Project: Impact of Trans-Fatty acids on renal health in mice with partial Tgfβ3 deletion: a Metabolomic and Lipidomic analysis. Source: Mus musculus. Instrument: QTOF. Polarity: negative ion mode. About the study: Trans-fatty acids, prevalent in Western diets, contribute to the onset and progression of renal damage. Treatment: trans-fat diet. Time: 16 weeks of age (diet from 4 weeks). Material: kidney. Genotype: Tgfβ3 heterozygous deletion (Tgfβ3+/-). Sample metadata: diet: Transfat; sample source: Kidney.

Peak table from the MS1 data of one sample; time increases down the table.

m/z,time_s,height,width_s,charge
184.920,1665,1.0e3,9,-
276.898,1665,9.0e2,22,-
295.991,1665,8.8e2,12,-
174.908,1666,1.2e3,332,-
229.916,1666,8.9e2,7,-
188.933,1667,1.7e3,41,-
291.885,1667,1.2e3,33,-
336.876,1667,1.2e3,27,-
500.975,1668,9.8e2,60,-
152.899,1669,1.3e3,80,-
117.936,1669,9.6e2,41,-
439.889,1671,1.3e3,145,-
147.895,1671,1.1e3,8,-
846.956,1671,8.9e2,13,-
248.888,1672,1.0e3,20,-
390.878,1672,1.0e3,12,-
173.909,1672,9.0e2,15,-
522.969,1674,1.0e3,26,-
92.903,1674,9.6e2,43,-
806.983,1674,9.6e2,115,-
152.978,1675,1.0e3,64,-
562.963,1675,1.0e3,39,-
191.930,1676,1.2e3,12,-
344.979,1676,9.2e2,44,-
422.971,1677,9.0e2,20,-
473.284,1677,8.8e2,28,-
180.900,1678,2.5e3,49,-
180.913,1678,1.8e3,37,-
152.897,1678,1.3e3,7,-
160.976,1680,2.4e3,7,-
512.970,1680,9.2e2,21,-
688.949,1681,2.5e3,465,-
97.005,1681,9.4e2,36,-
340.858,1682,1.2e3,168,-
321.895,1682,9.4e2,21,-
104.996,1682,9.1e2,17,-
476.830,1682,8.9e2,19,-
188.934,1683,1.3e3,7,-
152.900,1683,1.3e3,10,-
324.888,1685,1.6e3,128,-
262.860,1687,2.7e3,701,-
178.978,1688,1.6e3,43,-
213.916,1688,1.2e3,538,-
225.897,1688,1.1e3,40,-
278.911,1690,1.1e3,74,-
363.926,1691,9.4e2,11,-
406.861,1692,2.1e3,664,-
538.961,1692,1.2e3,312,-
95.953,1692,1.1e3,30,-
489.832,1692,9.1e2,18,-
372.973,1692,9.0e2,30,-
350.861,1693,1.0e3,18,-
276.897,1693,8.9e2,11,-
533.020,1694,9.9e2,57,-
392.881,1694,9.2e2,47,-
449.970,1695,1.1e3,43,-
295.987,1695,9.6e2,5,-
188.946,1697,1.4e3,9,-
162.932,1697,1.1e3,49,-
131.968,1697,9.4e2,7,-
144.923,1697,9.4e2,28,-
143.940,1697,9.3e2,7,-
250.145,1697,9.2e2,10,-
301.931,1698,1.1e3,98,-
528.972,1698,1.1e3,58,-
351.906,1698,9.8e2,42,-
638.953,1700,2.0e3,474,-
178.953,1700,1.5e3,47,-
472.836,1700,9.3e2,35,-
188.941,1702,1.2e3,9,-
363.928,1702,9.0e2,7,-
353.857,1702,9.0e2,34,-
160.976,1704,2.4e3,10,-
151.893,1704,1.3e3,19,-
191.931,1704,1.1e3,14,-
97.946,1704,9.3e2,21,-
170.871,1705,1.6e3,465,-
143.936,1705,1.3e3,9,-
269.131,1705,9.3e2,96,-
131.968,1706,1.0e3,9,-
305.916,1706,8.9e2,25,-
824.947,1706,8.8e2,105,-
178.977,1709,1.6e3,32,-
256.934,1709,1.1e3,96,-
291.885,1709,1.1e3,67,-
474.841,1709,1.0e3,121,-
295.990,1709,9.4e2,19,-
151.895,1711,1.4e3,57,-
225.897,1711,1.2e3,44,-
607.038,1711,9.7e2,47,-
422.971,1711,9.0e2,25,-
458.863,1712,1.1e3,71,-
539.896,1712,9.4e2,170,-
272.866,1712,9.2e2,22,-
392.882,1714,9.5e2,10,-
118.943,1716,1.2e3,354,-
229.917,1716,9.1e2,41,-
180.903,1717,2.5e3,26,-
321.896,1717,9.0e2,17,-
179.904,1718,1.1e3,64,-
522.967,1718,9.0e2,54,-
173.909,1718,8.8e2,27,-
160.977,1719,2.4e3,6,-
740.960,1719,9.1e2,39,-
213.015,1719,8.8e2,11,-
188.945,1720,1.1e3,5,-
191.948,1721,2.6e3,469,-
150.961,1721,1.1e3,242,-
366.905,1722,1.3e3,562,-
203.941,1722,1.2e3,130,-
524.973,1722,9.8e2,36,-
812.946,1723,8.8e2,13,-
201.893,1724,8.9e2,8,-
123.878,1725,1.3e3,251,-
262.911,1725,1.1e3,32,-
796.961,1725,9.3e2,17,-
151.897,1726,1.0e3,10,-
305.861,1727,1.0e3,17,-
1030.932,1727,9.4e2,80,-
303.882,1727,9.3e2,22,-
246.936,1728,9.5e2,23,-
95.953,1729,1.2e3,46,-
545.969,1730,1.0e3,106,-
276.898,1730,9.0e2,13,-
160.976,1731,2.3e3,13,-
796.961,1731,9.8e2,6,-
411.880,1731,9.2e2,57,-
188.933,1732,1.4e3,55,-
178.953,1732,1.3e3,15,-
398.885,1732,1.3e3,132,-
308.908,1732,1.1e3,81,-
236.929,1732,1.1e3,11,-
268.983,1732,1.0e3,60,-
268.896,1732,9.1e2,20,-
215.867,1732,9.1e2,28,-
129.867,1733,2.0e3,466,-
118.980,1733,1.8e3,510,-
336.860,1733,1.3e3,13,-
290.935,1733,1.1e3,49,-
188.947,1735,1.4e3,39,-
303.913,1735,1.3e3,226,-
178.910,1735,9.6e2,14,-
272.866,1735,9.0e2,13,-
746.964,1737,9.9e2,25,-
148.953,1738,1.2e3,37,-
353.858,1738,9.8e2,37,-
191.931,1739,1.3e3,60,-
256.934,1739,1.3e3,194,-
472.968,1739,1.1e3,310,-
340.204,1742,9.4e2,23,-
136.894,1742,8.8e2,5,-
166.924,1743,1.3e3,454,-
217.952,1743,9.5e2,55,-
256.894,1743,9.1e2,64,-
367.904,1744,8.8e2,17,-
762.948,1745,1.0e3,30,-
108.989,1745,9.2e2,16,-
255.939,1745,9.2e2,16,-
351.907,1745,8.8e2,22,-
143.940,1747,1.3e3,10,-
151.894,1747,1.0e3,25,-
162.933,1748,1.0e3,22,-
350.860,1748,9.4e2,13,-
236.928,1749,1.1e3,13,-
422.971,1750,1.0e3,95,-
468.832,1750,9.5e2,83,-
129.880,1751,2.3e3,654,-
295.990,1752,1.0e3,50,-
376.946,1752,9.4e2,8,-
365.889,1753,1.2e3,60,-
309.860,1753,1.1e3,413,-
96.939,1753,1.0e3,58,-
181.925,1753,1.0e3,16,-
390.875,1753,9.0e2,16,-
462.878,1754,1.6e3,455,-
152.901,1754,1.1e3,8,-
642.961,1754,8.8e2,31,-
352.921,1754,8.8e2,24,-
236.949,1755,9.7e2,18,-
144.923,1755,8.9e2,23,-
178.977,1756,1.3e3,17,-
336.871,1756,1.2e3,44,-
201.891,1756,9.3e2,22,-
178.952,1757,1.4e3,42,-
336.859,1757,1.3e3,14,-
250.145,1758,9.1e2,19,-
164.836,1758,9.0e2,13,-
355.029,1759,2.3e3,275,-
500.976,1759,9.1e2,18,-
151.895,1760,1.1e3,7,-
740.961,1760,1.1e3,35,-
117.936,1760,1.1e3,114,-
712.835,1760,9.3e2,20,-
160.976,1762,2.2e3,5,-
173.909,1763,9.8e2,11,-
95.952,1763,9.2e2,18,-
170.911,1763,9.1e2,9,-
137.900,1764,1.7e3,316,-
762.948,1764,9.1e2,54,-
215.866,1765,1.1e3,6,-
